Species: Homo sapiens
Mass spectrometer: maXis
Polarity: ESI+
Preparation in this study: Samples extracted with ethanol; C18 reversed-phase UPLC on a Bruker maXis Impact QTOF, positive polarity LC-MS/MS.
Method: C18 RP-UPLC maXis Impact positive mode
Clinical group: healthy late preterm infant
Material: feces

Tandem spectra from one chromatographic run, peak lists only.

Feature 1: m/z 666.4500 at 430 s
>30%: 663.4924, 666.4454
5-30%: 89.0637, 133.0908, 177.1201, 184.0804, 323.2682, 324.2721, 664.4957
<5%: 365.1503

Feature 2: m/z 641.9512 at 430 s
>30%: 339.2346, 357.2459, 375.2577, 639.4327, 640.4368
5-30%: 89.0640, 133.0915, 358.2487, 376.2611, 639.5114

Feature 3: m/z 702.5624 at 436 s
>30%: 89.0633, 133.0910, 177.1186, 702.5626
5-30%: 85.1054, 221.1471, 365.1497, 503.3234, 685.5356, 686.5399

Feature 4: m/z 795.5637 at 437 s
>30%: 795.5646
<5%: 133.0891, 793.5438

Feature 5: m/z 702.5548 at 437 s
>30%: 89.0625, 133.0895, 177.1167, 702.5527
5-30%: 127.1514, 221.1445, 315.2988, 503.3167, 685.5287, 686.5302

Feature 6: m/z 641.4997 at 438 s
>30%: 89.0623, 133.0893, 177.1161, 339.2299, 357.2395, 375.2514, 639.4234
5-30%: 85.1040, 358.2436, 639.5046

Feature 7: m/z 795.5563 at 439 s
>30%: 795.5568
<5%: 133.0877

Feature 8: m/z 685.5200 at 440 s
>30%: 89.0616, 133.0879, 177.1147
5-30%: 85.1030, 117.0937, 127.1509, 134.0924, 183.2139, 221.1415, 683.4373

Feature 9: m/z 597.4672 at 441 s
>30%: 89.0618, 133.0878, 177.1150
5-30%: 71.0876, 85.1038, 127.1494, 221.1427, 265.2566, 283.2675, 299.2641

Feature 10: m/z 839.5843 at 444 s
>30%: 839.5841
<5%: 133.0882, 177.1157, 836.6345

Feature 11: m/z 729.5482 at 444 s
>30%: 89.0619, 133.0880, 177.1152
5-30%: 85.1031, 117.0932, 127.1516, 134.0915, 183.2137, 221.1413, 271.2678

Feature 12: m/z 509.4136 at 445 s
>30%: 89.0616, 133.0884, 177.1147
5-30%: 71.0877, 85.1033, 134.0912, 239.1517, 283.1816, 327.2058, 362.2398

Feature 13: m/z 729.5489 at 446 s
>30%: 89.0617, 133.0882, 177.1147
5-30%: 85.1030, 113.1353, 117.0931, 127.1503, 183.2145, 221.1424, 271.2679

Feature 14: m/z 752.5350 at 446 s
>30%: 751.5312, 752.5349

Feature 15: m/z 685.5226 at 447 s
>30%: 89.0620, 133.0884, 177.1152
5-30%: 85.1035, 113.1342, 117.0938, 127.1503, 134.0919, 183.2149, 221.1425

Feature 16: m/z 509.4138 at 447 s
>30%: 89.0622, 133.0881
5-30%: 85.1033, 127.1502, 134.0920, 177.1149, 183.2144, 283.1809, 289.1641, 327.2088

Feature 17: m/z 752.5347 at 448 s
>30%: 751.5319, 752.5352

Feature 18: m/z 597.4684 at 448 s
>30%: 89.0617, 133.0882, 177.1154
5-30%: 71.0882, 85.1034, 117.0935, 134.0910, 183.2139, 221.1427, 384.2529

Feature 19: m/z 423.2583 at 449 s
>30%: 152.9976, 162.9820, 180.9929
5-30%: 134.9865, 199.0038
<5%: 181.9966, 237.0562

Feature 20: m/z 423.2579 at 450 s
>30%: 152.9973, 162.9818, 180.9926
5-30%: 134.9865, 199.0034
<5%: 181.9959, 237.0558

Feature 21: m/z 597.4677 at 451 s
>30%: 89.0616, 133.0881, 177.1146
5-30%: 71.0881, 85.1031, 117.0936, 134.0920, 183.2137, 384.2517, 384.7538

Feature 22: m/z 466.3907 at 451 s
>30%: 89.0617, 133.0886, 177.1152, 180.9927
5-30%: 71.0879, 85.1030, 161.0670, 199.0031, 252.1699, 283.1808

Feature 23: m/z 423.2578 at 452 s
>30%: 152.9974, 162.9818, 180.9925
5-30%: 134.9865, 199.0033
<5%: 89.0614, 181.9960, 237.0562

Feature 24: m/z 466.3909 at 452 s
>30%: 89.0616, 133.0884, 180.9925
5-30%: 71.0881, 85.1028, 177.1140, 195.1261, 239.1523, 252.1702, 283.1791

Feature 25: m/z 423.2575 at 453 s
>30%: 152.9973, 162.9818, 180.9926
5-30%: 89.0613, 134.9863, 199.0029
<5%: 133.0886, 181.9963, 237.0554

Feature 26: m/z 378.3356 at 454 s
>30%: 85.1031, 89.0616, 133.0882, 195.1264
5-30%: 71.0874, 72.0836, 107.0723, 118.0874, 151.0997, 177.1147

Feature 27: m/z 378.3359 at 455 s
>30%: 89.0617, 133.0874
5-30%: 71.0880, 85.1036, 90.0667, 107.0728, 107.0870, 151.0990, 177.1161, 195.1257

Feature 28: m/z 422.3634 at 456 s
>30%: 89.0614, 133.0880, 152.9968, 162.9810, 180.9925
5-30%: 85.1034, 134.9866, 136.0780, 199.0016, 239.1525

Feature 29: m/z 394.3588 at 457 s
>30%: 89.0619, 133.0881, 195.1259
5-30%: 85.1033, 95.0887, 107.0726, 109.1021, 151.1017, 177.1156, 196.1239

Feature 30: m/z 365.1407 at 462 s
>30%: 365.1418
5-30%: 243.0998, 251.0846, 317.1837, 335.1894, 336.1972, 362.7376
<5%: 105.0353, 318.1878

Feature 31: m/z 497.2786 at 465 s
>30%: 497.2793
5-30%: 441.2158
<5%: 89.0621, 133.0880, 367.1370, 367.2190, 385.1544, 395.2093, 442.2179, 495.3538

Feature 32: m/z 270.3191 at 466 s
>30%: 270.3200
5-30%: 71.0891, 85.1014, 89.0614, 103.0777, 229.2192

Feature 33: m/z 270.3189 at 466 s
>30%: 270.3193
5-30%: 71.0881, 85.1013, 229.2198, 247.2277

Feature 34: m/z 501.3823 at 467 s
>30%: 501.3829
5-30%: 499.3817
<5%: 133.0876, 498.2859, 498.3746, 499.2764

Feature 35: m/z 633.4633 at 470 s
>30%: 633.4633
<5%: 89.0622, 133.0862, 144.0784, 166.0927, 177.1133, 335.1960, 337.1057, 630.2546, 631.4337

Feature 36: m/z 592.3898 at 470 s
>30%: 589.4365, 590.4402, 592.3887
<5%: 133.0884

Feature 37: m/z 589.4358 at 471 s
>30%: 589.4368
<5%: 89.0614, 133.0887, 166.0925, 177.1132, 377.2194, 409.3498, 410.3565, 587.4144

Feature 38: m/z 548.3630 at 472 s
>30%: 545.4100, 546.4128, 548.3629

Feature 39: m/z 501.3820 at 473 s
>30%: 501.3834
5-30%: 499.3820
<5%: 89.0619, 133.0879, 144.0785, 333.1935, 498.3670

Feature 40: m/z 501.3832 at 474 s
>30%: 501.3830
5-30%: 499.3821
<5%: 89.0625, 133.0882, 142.0874, 154.0874, 498.3617

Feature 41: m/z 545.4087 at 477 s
>30%: 545.4096
<5%: 89.0598, 117.0906, 175.1353, 313.2009, 337.1089, 367.2018, 447.2990, 543.3276, 543.3965

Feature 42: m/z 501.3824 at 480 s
>30%: 501.3828
5-30%: 499.3807
<5%: 343.2602, 498.3702

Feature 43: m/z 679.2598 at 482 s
>30%: 337.1091, 365.1399, 677.4892
5-30%: 184.0741, 338.1114, 366.1443

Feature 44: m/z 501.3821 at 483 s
>30%: 499.3817, 501.3829

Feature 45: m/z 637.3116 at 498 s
>30%: 393.0894, 581.2487, 582.2524, 637.3122
5-30%: 147.1178, 337.0266, 525.1844, 526.1886, 583.2538
<5%: 394.0931

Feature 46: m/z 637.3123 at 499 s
>30%: 393.0897, 525.1852, 581.2485, 582.2512, 637.3111
5-30%: 147.1179, 337.0269, 394.0915, 469.1222, 526.1884

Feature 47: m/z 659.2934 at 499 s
>30%: 659.2930
5-30%: 657.4637
<5%: 85.1026, 89.0578, 124.9991, 257.0858, 363.2262, 503.3004, 639.3234, 643.4661

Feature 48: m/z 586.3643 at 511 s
>30%: 584.3864, 586.3626
5-30%: 323.0875, 367.1178, 445.3153, 489.3484, 533.3679, 559.3848, 577.3995, 583.3940

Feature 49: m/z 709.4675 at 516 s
>30%: 709.4666
5-30%: 323.0884, 337.1063, 357.2633, 365.1382, 401.2878, 445.3163, 707.4245
<5%: 366.1388, 707.4787

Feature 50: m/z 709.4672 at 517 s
>30%: 709.4679
5-30%: 323.0881, 337.1070, 357.2602, 365.1384, 401.2892, 707.4178
<5%: 279.0621, 706.3906, 707.9248

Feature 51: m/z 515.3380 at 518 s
>30%: 515.3412
5-30%: 227.1304, 245.1400, 313.2727, 513.3636
<5%: 85.1010, 105.0430, 483.3792

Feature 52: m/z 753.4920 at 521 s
>30%: 753.4935
5-30%: 323.0899, 357.2638, 401.2904
<5%: 279.0628, 339.2516, 402.2963, 445.3153, 463.2407, 751.5273

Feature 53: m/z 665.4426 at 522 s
>30%: 665.4413
5-30%: 357.2636, 358.2659, 401.2873, 663.3916, 663.4697
<5%: 145.1227, 279.0599, 313.2357, 393.2024

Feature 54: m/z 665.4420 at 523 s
>30%: 665.4399
5-30%: 145.1234, 313.2353, 357.2637, 663.4699
<5%: 323.0878, 358.2709, 401.2896, 437.2299, 663.3927

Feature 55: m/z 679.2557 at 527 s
>30%: 337.1061, 365.1385
5-30%: 338.1077, 366.1416
<5%: 367.1443

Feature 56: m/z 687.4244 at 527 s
>30%: 687.4233
<5%: 89.0593, 125.0003, 141.1650, 147.1165, 184.0729, 549.4885, 684.4410, 685.4120, 685.4758

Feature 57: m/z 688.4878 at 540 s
>30%: 117.0908, 355.2637
5-30%: 175.1341, 233.1734, 356.2663, 389.2481, 447.2910, 505.3363, 563.3753, 686.4591

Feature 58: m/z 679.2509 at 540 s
>30%: 337.1037, 365.1358
5-30%: 117.0910, 157.1224, 175.1305, 338.1074, 366.1398
<5%: 99.0803, 108.0857, 367.1418

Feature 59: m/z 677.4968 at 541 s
>30%: 117.0907, 175.1331, 337.1046, 365.1346
5-30%: 87.0452, 108.0866, 115.0750, 137.1069, 157.1223, 366.1378

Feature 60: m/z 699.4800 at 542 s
>30%: 699.4789
5-30%: 117.0900, 184.0726
<5%: 175.1320, 186.1222, 389.2472, 447.2894, 505.3345, 563.3730, 621.4182
